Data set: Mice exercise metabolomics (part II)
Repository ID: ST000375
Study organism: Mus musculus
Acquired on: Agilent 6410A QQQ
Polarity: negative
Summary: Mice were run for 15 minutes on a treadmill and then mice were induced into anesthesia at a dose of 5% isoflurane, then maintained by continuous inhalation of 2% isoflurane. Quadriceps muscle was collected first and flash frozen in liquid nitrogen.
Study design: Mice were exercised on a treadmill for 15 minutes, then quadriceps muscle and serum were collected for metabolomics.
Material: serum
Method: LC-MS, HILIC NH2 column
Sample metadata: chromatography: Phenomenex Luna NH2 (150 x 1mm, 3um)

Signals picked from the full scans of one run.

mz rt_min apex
318.151 1.78 8.1e2
327.024 1.79 2.8e3
326.032 1.79 2.3e3
288.070 1.79 2.2e3
329.097 1.79 2.1e3
489.286 1.79 2.0e3
501.261 1.79 1.9e3
661.374 1.79 1.8e3
341.035 1.79 1.8e3
333.113 1.79 1.6e3
488.269 1.79 1.3e3
192.073 1.79 9.9e2
136.939 1.79 9.9e2
432.267 1.79 9.1e2
262.066 1.79 8.6e2
432.172 1.79 8.5e2
484.242 1.79 8.2e2
500.254 1.79 8.0e2
193.058 1.81 2.9e3
316.066 1.81 2.2e3
489.278 1.81 1.8e3
472.248 1.81 1.6e3
423.096 1.81 1.6e3
422.115 1.81 1.4e3
277.055 1.81 1.4e3
527.276 1.81 1.2e3
253.023 1.81 1.2e3
637.344 1.81 1.1e3
460.232 1.81 1.1e3
450.111 1.81 1.1e3
543.280 1.81 1.1e3
416.269 1.81 8.4e2
458.220 1.81 8.3e2
664.345 1.81 8.1e2
317.097 1.83 1.7e3
132.872 1.83 1.6e3
250.984 1.83 1.6e3
174.959 1.83 1.5e3
519.269 1.83 1.2e3
257.822 1.83 1.2e3
